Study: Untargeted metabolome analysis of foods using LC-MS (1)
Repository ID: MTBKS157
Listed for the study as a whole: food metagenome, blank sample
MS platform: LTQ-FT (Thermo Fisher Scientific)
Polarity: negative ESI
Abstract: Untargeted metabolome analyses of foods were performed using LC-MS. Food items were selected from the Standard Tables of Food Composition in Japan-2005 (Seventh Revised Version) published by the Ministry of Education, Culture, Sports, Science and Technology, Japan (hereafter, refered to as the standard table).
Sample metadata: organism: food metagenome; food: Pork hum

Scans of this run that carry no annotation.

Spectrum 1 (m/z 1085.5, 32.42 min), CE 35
1067.5 ... 149
1055.6 ... 21
1041.4 ... 1000
1023.5 ... 144
1010.5 ... 20
997.5 ... 77
966.5 ... 40
723.4 ... 22

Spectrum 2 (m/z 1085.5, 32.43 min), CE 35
1068.5 ... 108
1067.5 ... 178
1055.5 ... 33
1042.5 ... 544
1041.5 ... 1000
1024.5 ... 117
1023.4 ... 135
1011.5 ... 36
1010.5 ... 29
998.5 ... 41
997.5 ... 72
967.5 ... 26
966.5 ... 30
723.4 ... 23

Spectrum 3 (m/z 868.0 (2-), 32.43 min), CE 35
1590.7 ... 170
1589.8 ... 308
1493.7 ... 87
1492.7 ... 140
1135.8 ... 126
1134.7 ... 308
997.9 ... 25
900.6 ... 35
860.2 ... 26
859.5 ... 101
858.8 ... 26
852.8 ... 23
850.7 ... 145
849.6 ... 150
845.9 ... 65
837.3 ... 179
828.4 ... 27
817.5 ... 20
803.7 ... 1000
799.8 ... 87
794.8 ... 236
791.2 ... 28
751.7 ... 34
751.0 ... 116
746.7 ... 240
746.0 ... 233
742.8 ... 52
677.9 ... 67
629.2 ... 61
611.5 ... 47
601.4 ... 40
584.6 ... 30
583.4 ... 69
566.2 ... 54
454.3 ... 60
346.2 ... 24

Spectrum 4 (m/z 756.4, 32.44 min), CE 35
739.4 ... 266
738.5 ... 255
737.9 ... 85
734.0 ... 29
726.6 ... 20
725.7 ... 52
722.4 ... 39
721.4 ... 46
720.4 ... 28
714.4 ... 153
712.4 ... 30
704.6 ... 25
696.4 ... 22
694.3 ... 36
642.4 ... 38
627.5 ... 23
624.5 ... 1000
611.3 ... 24
607.4 ... 31
600.5 ... 130
583.3 ... 26
582.4 ... 85
567.4 ... 25
564.4 ... 25
513.4 ... 45
496.5 ... 147
468.5 ... 67
454.4 ... 22
436.4 ... 37

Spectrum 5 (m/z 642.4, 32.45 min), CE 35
625.5 ... 96
624.4 ... 1000
607.6 ... 31
606.4 ... 30
600.5 ... 110
582.5 ... 113
513.5 ... 30
496.4 ... 211
486.3 ... 74
479.4 ... 50
468.3 ... 55
399.4 ... 52

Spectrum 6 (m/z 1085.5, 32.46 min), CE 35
1069.5 ... 116
1068.5 ... 175
1056.2 ... 22
1043.5 ... 446
1042.5 ... 1000
1025.5 ... 105
1024.4 ... 136
1012.5 ... 37
1011.5 ... 26
999.6 ... 32
998.6 ... 75
968.7 ... 23
967.5 ... 29
724.4 ... 21

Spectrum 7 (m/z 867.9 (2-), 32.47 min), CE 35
1590.9 ... 191
1589.9 ... 266
1573.2 ... 27
1492.7 ... 135
1135.8 ... 96
1134.6 ... 306
1090.7 ... 27
859.5 ... 158
850.5 ... 149
849.4 ... 113
846.4 ... 34
838.1 ... 33
837.4 ... 34
828.4 ... 40
824.6 ... 28
822.9 ... 38
803.8 ... 1000
799.6 ... 165
794.6 ... 462
791.9 ... 34
791.0 ... 44
769.4 ... 26
751.1 ... 45
747.1 ... 86
746.2 ... 298
742.6 ... 55
735.7 ... 35
734.9 ... 31
686.5 ... 26
683.3 ... 24
628.7 ... 33
583.5 ... 123
566.3 ... 71
522.8 ... 25
454.3 ... 55
339.3 ... 81

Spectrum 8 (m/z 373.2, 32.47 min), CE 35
355.2 ... 288
343.2 ... 1000
256.1 ... 71

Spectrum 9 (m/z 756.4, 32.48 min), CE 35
747.1 ... 27
739.5 ... 315
738.5 ... 316
737.8 ... 70
735.3 ... 28
734.6 ... 25
733.8 ... 29
732.6 ... 22
722.6 ... 45
721.4 ... 28
720.4 ... 60
714.5 ... 148
712.6 ... 40
704.4 ... 30
696.6 ... 59
642.6 ... 40
624.5 ... 1000
607.5 ... 28
600.5 ... 122
582.5 ... 128
564.4 ... 28
510.6 ... 22
496.4 ... 130
479.4 ... 42
468.4 ... 55

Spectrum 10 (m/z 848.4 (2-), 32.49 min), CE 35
974.4 ... 46
973.4 ... 83
956.5 ... 116
955.5 ... 214
922.5 ... 65
921.5 ... 126
903.7 ... 43
870.5 ... 89
869.4 ... 195
839.6 ... 126
832.1 ... 621
831.3 ... 1000
827.4 ... 128
826.2 ... 65
823.9 ... 53
823.1 ... 611
822.4 ... 442
817.2 ... 115
813.8 ... 55
810.5 ... 56
809.5 ... 63
794.5 ... 52
793.4 ... 198
791.1 ... 117
784.6 ... 59
783.9 ... 114
782.7 ... 51
776.4 ... 64
775.4 ... 140
774.2 ... 281
724.5 ... 161
723.4 ... 429
722.8 ... 49
720.1 ... 203
627.4 ... 52
626.4 ... 182

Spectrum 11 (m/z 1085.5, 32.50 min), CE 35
1069.5 ... 77
1068.5 ... 167
1043.5 ... 345
1042.5 ... 1000
1025.5 ... 78
1024.6 ... 123
1023.9 ... 44
1012.5 ... 24
1011.5 ... 24
999.6 ... 33
998.5 ... 68
967.5 ... 30

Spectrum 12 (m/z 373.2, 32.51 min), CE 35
355.2 ... 278
343.2 ... 1000
298.1 ... 23
256.2 ... 55

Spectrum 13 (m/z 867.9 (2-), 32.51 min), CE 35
1591.8 ... 58
1590.8 ... 280
1589.7 ... 290
1493.7 ... 50
1492.9 ... 86
1135.7 ... 96
1134.7 ... 198
860.6 ... 45
859.6 ... 393
851.7 ... 56
851.1 ... 78
850.3 ... 120
846.3 ... 57
837.6 ... 91
828.2 ... 63
804.7 ... 93
803.7 ... 1000
800.7 ... 42
799.7 ... 134
795.7 ... 57
794.7 ... 306
791.1 ... 33
750.9 ... 57
747.1 ... 75
746.3 ... 246
742.8 ... 115
735.2 ... 57
686.6 ... 33
677.8 ... 73
629.6 ... 64
628.9 ... 62
611.3 ... 31
583.4 ... 124
566.2 ... 81
454.5 ... 34
339.4 ... 30

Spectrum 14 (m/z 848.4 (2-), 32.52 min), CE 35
974.7 ... 36
973.5 ... 92
956.5 ... 55
955.5 ... 285
939.6 ... 55
922.5 ... 46
921.5 ... 134
870.4 ... 67
869.5 ... 166
839.1 ... 39
832.0 ... 377
831.3 ... 1000
829.8 ... 115
827.5 ... 96
826.5 ... 51
822.6 ... 711
817.9 ... 38
817.2 ... 71
816.5 ... 64
813.8 ... 38
809.7 ... 57
794.6 ... 45
793.5 ... 154
791.2 ... 104
784.6 ... 32
783.8 ... 63
782.1 ... 56
775.4 ... 134
774.3 ... 250
767.0 ... 35
724.4 ... 128
723.3 ... 463
720.6 ... 90
719.9 ... 92
626.5 ... 181
369.3 ... 36

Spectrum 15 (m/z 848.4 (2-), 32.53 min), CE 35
973.5 ... 77
956.6 ... 112
955.5 ... 248
939.7 ... 53
922.5 ... 57
921.5 ... 121
903.4 ... 40
870.4 ... 94
869.5 ... 209
839.6 ... 121
832.1 ... 652
831.5 ... 795
830.7 ... 211
828.6 ... 43
827.4 ... 100
823.6 ... 139
822.7 ... 1000
817.2 ... 58
813.9 ... 48
809.9 ... 72
795.4 ... 39
794.4 ... 50
793.5 ... 140
791.1 ... 145
784.4 ... 47
783.0 ... 39
775.3 ... 99
774.3 ... 215
724.4 ... 149
723.4 ... 553
720.1 ... 212
711.2 ... 68
703.2 ... 38
627.4 ... 51
626.4 ... 226
369.1 ... 40

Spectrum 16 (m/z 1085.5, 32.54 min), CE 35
1069.5 ... 203
1068.5 ... 132
1057.6 ... 33
1043.4 ... 1000
1042.5 ... 732
1025.5 ... 168
1024.5 ... 106
1013.7 ... 28
1012.5 ... 40
1011.5 ... 27
999.6 ... 80
998.5 ... 60
981.5 ... 27
968.6 ... 30
967.6 ... 27
724.3 ... 23

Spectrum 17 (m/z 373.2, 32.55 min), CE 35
355.2 ... 297
343.3 ... 1000
298.3 ... 21
256.1 ... 61

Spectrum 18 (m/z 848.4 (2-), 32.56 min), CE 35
1070.6 ... 33
974.4 ... 51
973.6 ... 111
956.7 ... 79
955.5 ... 250
940.5 ... 36
939.5 ... 37
922.6 ... 30
921.6 ... 117
869.4 ... 221
832.1 ... 262
831.4 ... 1000
829.7 ... 132
827.3 ... 100
826.0 ... 77
823.6 ... 68
822.6 ... 781
817.3 ... 104
816.3 ... 33
813.7 ... 69
809.4 ... 42
804.3 ... 37
803.5 ... 36
793.6 ... 140
791.1 ... 111
783.9 ... 62
782.4 ... 64
775.3 ... 76
774.2 ... 143
758.8 ... 32
724.4 ... 104
723.4 ... 501
720.1 ... 144
678.4 ... 42
645.7 ... 36
626.4 ... 216

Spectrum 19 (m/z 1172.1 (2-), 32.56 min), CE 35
1972.0 ... 321
1971.0 ... 305
1954.0 ... 66
1875.3 ... 58
1874.0 ... 132
1516.8 ... 152
1515.8 ... 261
1473.0 ... 53
1155.4 ... 474
1154.6 ... 165
1153.9 ... 43
1151.5 ... 276
1143.2 ... 56
1142.5 ... 69
1141.4 ... 47
1128.7 ... 46
1106.9 ... 1000
1098.8 ... 89
1097.9 ... 142
1094.7 ... 62
1094.1 ... 69
1086.2 ... 70
1085.2 ... 56
1058.4 ... 457
1049.5 ... 47
1045.7 ... 178
1037.3 ... 91
992.7 ... 51
985.2 ... 111
980.1 ... 49
913.2 ... 176
904.4 ... 65
811.5 ... 67
810.4 ... 198
793.5 ... 82
744.5 ... 51

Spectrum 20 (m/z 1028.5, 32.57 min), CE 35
1019.0 ... 26
1012.6 ... 31
1011.6 ... 100
1010.9 ... 77
1009.2 ... 38
999.6 ... 80
987.7 ... 45
985.6 ... 1000
984.7 ... 161
969.6 ... 22
967.4 ... 96
955.3 ... 85
949.9 ... 32
943.8 ... 31
942.5 ... 37
941.7 ... 29
940.9 ... 58
938.6 ... 20
923.3 ... 22
916.3 ... 30
898.7 ... 24
896.0 ... 27
882.5 ... 30
873.6 ... 85
872.3 ... 46
864.0 ... 23
855.5 ... 56
829.5 ... 145
811.5 ... 29
758.3 ... 25
667.5 ... 20

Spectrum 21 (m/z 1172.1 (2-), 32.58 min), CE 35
1972.0 ... 264
1971.0 ... 312
1954.0 ... 47
1875.0 ... 102
1874.0 ... 110
1516.8 ... 153
1515.8 ... 260
1155.7 ... 303
1155.0 ... 558
1151.4 ... 340
1143.3 ... 69
1142.7 ... 52
1106.9 ... 1000
1098.6 ... 115
1098.0 ... 133
1094.5 ... 132
1089.7 ... 41
1086.0 ... 96
1058.4 ... 488
1050.1 ... 34
1045.9 ... 250
1037.8 ... 60
1037.0 ... 41
992.6 ... 55
985.3 ... 170
980.4 ... 51
936.9 ... 109
913.7 ... 90
913.1 ... 133
905.2 ... 51
847.7 ... 60
811.5 ... 56
810.5 ... 251
793.5 ... 65
744.6 ... 35
679.4 ... 41

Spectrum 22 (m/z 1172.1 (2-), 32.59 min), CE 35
1996.0 ... 333
1972.1 ... 138
1971.0 ... 544
1953.9 ... 71
1874.0 ... 217
1515.8 ... 419
1498.0 ... 49
1155.2 ... 485
1154.5 ... 267
1153.4 ... 87
1151.2 ... 442
1150.5 ... 54
1142.6 ... 195
1141.3 ... 67
1107.3 ... 172
1106.6 ... 1000
1098.0 ... 310
1094.2 ... 127
1085.6 ... 94
1058.2 ... 604
1049.2 ... 72
1045.6 ... 209
1037.0 ... 142
992.5 ... 45
985.1 ... 146
981.4 ... 55
980.1 ... 56
936.7 ... 99
913.1 ... 208
904.5 ... 99
847.4 ... 54
828.5 ... 60
810.4 ... 389
793.5 ... 59
726.1 ... 53
679.4 ... 59

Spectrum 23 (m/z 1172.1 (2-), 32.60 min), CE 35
1997.0 ... 106
1972.9 ... 180
1972.0 ... 253
1971.0 ... 248
1875.0 ... 116
1874.0 ... 101
1517.8 ... 57
1516.8 ... 163
1515.8 ... 253
1156.3 ... 99
1155.4 ... 530
1154.5 ... 124
1152.2 ... 75
1151.5 ... 286
1142.5 ... 85
1107.7 ... 256
1106.9 ... 1000
1098.6 ... 99
1097.9 ... 146
1094.7 ... 73
1086.2 ... 123
1059.2 ... 82
1058.5 ... 349
1049.4 ... 61
1045.8 ... 251
1037.6 ... 98
1036.9 ... 48
986.1 ... 62
985.3 ... 141
980.6 ... 48
913.3 ... 161
904.7 ... 124
811.5 ... 109
810.4 ... 220
793.3 ... 50
679.3 ... 49

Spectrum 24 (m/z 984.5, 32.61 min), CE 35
967.5 ... 179
966.5 ... 182
954.5 ... 23
941.5 ... 681
940.5 ... 1000
923.5 ... 121
922.5 ... 146
910.5 ... 37
909.5 ... 37
866.5 ... 34
865.5 ... 38
854.4 ... 37
853.4 ... 47
536.4 ... 36
535.3 ... 53

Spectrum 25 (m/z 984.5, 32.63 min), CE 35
967.4 ... 25
966.5 ... 196
940.6 ... 1000
922.4 ... 158
909.4 ... 37
865.5 ... 41
853.5 ... 37
535.4 ... 37

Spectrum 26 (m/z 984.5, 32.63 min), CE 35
967.5 ... 118
966.5 ... 211
942.4 ... 22
941.5 ... 432
940.5 ... 1000
923.5 ... 80
922.4 ... 101
910.5 ... 28
909.5 ... 37
866.5 ... 23
865.4 ... 34
853.5 ... 39
535.4 ... 32

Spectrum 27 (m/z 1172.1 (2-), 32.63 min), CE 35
1972.0 ... 316
1971.0 ... 408
1961.1 ... 213
1954.0 ... 74
1875.0 ... 87
1873.9 ... 128
1516.8 ... 164
1515.7 ... 239
1471.9 ... 42
1155.4 ... 539
1154.6 ... 304
1151.7 ... 270
1151.0 ... 144
1142.8 ... 148
1141.9 ... 44
1107.7 ... 51
1106.8 ... 1000
1098.2 ... 259
1094.7 ... 60
1086.3 ... 60
1085.5 ... 78
1058.3 ... 510
1049.6 ... 80
1045.8 ... 215
1037.6 ... 90
1036.9 ... 79
992.7 ... 87
985.3 ... 114
936.8 ... 98
913.3 ... 175
904.8 ... 85
828.6 ... 42
811.4 ... 96
810.4 ... 270
793.5 ... 85
679.4 ... 52

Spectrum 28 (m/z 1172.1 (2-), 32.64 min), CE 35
1978.7 ... 49
1972.0 ... 125
1970.9 ... 542
1954.0 ... 75
1929.0 ... 47
1874.0 ... 137
1515.8 ... 424
1498.8 ... 65
1334.5 ... 74
1155.0 ... 605
1153.8 ... 123
1151.2 ... 382
1143.4 ... 48
1142.6 ... 108
1141.6 ... 128
1107.3 ... 191
1106.6 ... 1000
1098.8 ... 66
1098.0 ... 224
1094.6 ... 47
1085.6 ... 194
1058.7 ... 94
1058.1 ... 437
1050.0 ... 64
1049.2 ... 178
1045.8 ... 105
1036.9 ... 152
993.6 ... 65
992.6 ... 79
985.2 ... 141
971.7 ... 48
936.7 ... 55
913.1 ... 226
847.6 ... 65
810.4 ... 268
793.4 ... 81

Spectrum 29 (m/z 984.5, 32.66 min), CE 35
966.4 ... 193
940.5 ... 1000
922.4 ... 122
909.4 ... 27
865.4 ... 28
853.5 ... 40
535.3 ... 38

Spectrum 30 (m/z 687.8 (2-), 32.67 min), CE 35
1158.8 ... 27
1046.5 ... 48
1031.4 ... 44
1030.7 ... 224
1029.6 ... 688
1012.7 ... 95
1011.6 ... 154
933.5 ... 49
932.7 ... 169
799.5 ... 46
798.6 ... 39
680.6 ... 54
679.1 ... 1000
673.2 ... 438
670.9 ... 218
670.1 ... 334
666.2 ... 67
664.9 ... 67
664.3 ... 236
657.6 ... 55
656.8 ... 81
646.5 ... 32
644.7 ... 391
635.8 ... 138
623.5 ... 58
608.3 ... 40
523.1 ... 201
514.5 ... 67
500.9 ... 37
443.6 ... 45
346.1 ... 46
329.5 ... 39
328.4 ... 160
298.3 ... 34
259.3 ... 32
241.2 ... 66

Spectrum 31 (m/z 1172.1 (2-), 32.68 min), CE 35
1972.1 ... 235
1970.9 ... 794
1874.0 ... 276
1516.9 ... 119
1515.8 ... 665
1498.4 ... 99
1452.6 ... 85
1155.7 ... 104
1155.0 ... 841
1153.5 ... 147
1151.3 ... 642
1142.6 ... 175
1141.2 ... 191
1107.3 ... 174
1106.6 ... 1000
1098.6 ... 55
1097.9 ... 272
1093.9 ... 115
1089.3 ... 73
1085.6 ... 213
1058.1 ... 572
1053.7 ... 80
1049.4 ... 200
1045.7 ... 183
1037.1 ... 178
1028.6 ... 54
992.1 ... 61
985.1 ... 111
976.3 ... 54
936.8 ... 133
913.0 ... 119
904.5 ... 109
828.6 ... 55
810.5 ... 387
793.6 ... 120
679.4 ... 93

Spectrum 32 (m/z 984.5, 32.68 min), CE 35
968.5 ... 105
967.5 ... 242
942.5 ... 403
941.5 ... 1000
940.8 ... 113
924.5 ... 61
923.5 ... 124
911.5 ... 24
910.5 ... 38
866.4 ... 40
854.5 ... 40
536.4 ... 25
535.3 ... 23

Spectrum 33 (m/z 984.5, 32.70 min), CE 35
966.4 ... 187
940.5 ... 1000
922.5 ... 146
865.4 ... 29
853.5 ... 38
535.4 ... 36

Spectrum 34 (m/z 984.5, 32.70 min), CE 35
968.5 ... 98
967.5 ... 189
942.5 ... 359
941.4 ... 1000
924.5 ... 55
923.4 ... 124
911.5 ... 21
910.5 ... 36
866.5 ... 35
854.5 ... 28
535.3 ... 20

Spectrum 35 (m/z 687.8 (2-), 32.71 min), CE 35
1271.7 ... 35
1046.7 ... 46
1030.6 ... 396
1029.6 ... 1000
1028.4 ... 30
1012.7 ... 126
1011.7 ... 195
933.6 ... 94
932.6 ... 167
915.7 ... 41
914.7 ... 47
799.5 ... 26
798.4 ... 57
679.2 ... 838
673.1 ... 489
670.6 ... 428
669.8 ... 127
664.3 ... 200
661.6 ... 39
657.2 ... 160
648.2 ... 70
645.1 ... 83
644.4 ... 266
636.5 ... 33
635.7 ... 176
623.5 ... 76
613.8 ... 31
559.5 ... 64
523.0 ... 362
514.3 ... 37
466.0 ... 41
426.3 ... 26
346.2 ... 45
328.2 ... 189
298.3 ... 99
241.2 ... 64

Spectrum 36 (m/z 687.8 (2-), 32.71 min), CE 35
1031.6 ... 113
1030.6 ... 417
1029.5 ... 707
1013.7 ... 32
1012.6 ... 86
1011.6 ... 115
933.6 ... 40
932.6 ... 128
915.6 ... 37
680.0 ... 90
679.2 ... 1000
674.0 ... 105
673.1 ... 296
671.7 ... 39
671.0 ... 166
670.2 ... 290
665.1 ... 34
664.3 ... 151
658.1 ... 53
657.2 ... 155
648.3 ... 36
644.7 ... 285
636.5 ... 31
635.6 ... 166
624.1 ... 62
623.4 ... 31
613.4 ... 42
559.4 ... 37
523.2 ... 237
514.9 ... 37
514.2 ... 35
346.4 ... 29
328.1 ... 178
298.3 ... 64
266.3 ... 39
241.1 ... 64

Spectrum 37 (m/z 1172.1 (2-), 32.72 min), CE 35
1973.0 ... 113
1972.0 ... 354
1971.0 ... 386
1875.0 ... 107
1874.0 ... 126
1516.8 ... 215
1515.7 ... 271
1472.9 ... 65
1155.8 ... 423
1155.2 ... 412
1154.6 ... 181
1152.2 ... 143
1151.4 ... 282
1143.0 ... 139
1107.7 ... 261
1106.9 ... 1000
1106.3 ... 94
1098.9 ... 112
1098.0 ... 270
1094.3 ... 152
1085.9 ... 73
1059.2 ... 127
1058.3 ... 472
1049.5 ... 57
1045.9 ... 232
1037.5 ... 108
992.7 ... 62
986.1 ... 98
985.2 ... 92
937.3 ... 54
913.4 ... 259
904.8 ... 72
847.8 ... 81
811.4 ... 89
810.4 ... 335
793.5 ... 100

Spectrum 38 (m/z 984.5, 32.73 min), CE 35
968.5 ... 82
967.5 ... 214
942.5 ... 297
941.5 ... 1000
924.5 ... 53
923.5 ... 109
911.5 ... 23
910.6 ... 31
866.5 ... 28
854.5 ... 44
536.3 ... 22
535.4 ... 22

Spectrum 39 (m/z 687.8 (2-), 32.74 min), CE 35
1271.7 ... 37
1046.6 ... 59
1030.6 ... 394
1029.6 ... 938
1012.6 ... 105
1011.6 ... 132
933.6 ... 81
932.7 ... 176
915.7 ... 31
914.5 ... 34
798.6 ... 54
679.1 ... 1000
673.2 ... 433
671.0 ... 176
670.3 ... 493
669.5 ... 44
664.2 ... 178
657.2 ... 255
648.1 ... 40
645.1 ... 123
644.4 ... 225
635.7 ... 238
623.5 ... 61
613.6 ... 41
580.0 ... 31
559.3 ... 69
523.0 ... 316
514.8 ... 50
514.1 ... 45
466.5 ... 40
465.9 ... 88
329.3 ... 32
328.2 ... 238
298.2 ... 88
266.3 ... 31
241.3 ... 49

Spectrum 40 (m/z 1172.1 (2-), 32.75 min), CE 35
1979.0 ... 755
1973.0 ... 150
1972.0 ... 353
1971.0 ... 370
1875.0 ... 140
1874.0 ... 201
1517.6 ... 66
1516.7 ... 143
1515.8 ... 323
1472.9 ... 69
1156.2 ... 117
1155.6 ... 289
1154.9 ... 652
1151.9 ... 365
1151.0 ... 237
1143.7 ... 76
1143.0 ... 148
1107.6 ... 430
1106.8 ... 1000
1098.7 ... 254
1097.9 ... 73
1094.6 ... 175
1059.2 ... 107
1058.4 ... 429
1049.5 ... 73
1046.6 ... 120
1045.9 ... 200
1037.2 ... 161
992.5 ... 81
985.5 ... 100
913.2 ... 136
905.1 ... 138
847.6 ... 78
811.4 ... 117
810.4 ... 328
793.4 ... 143
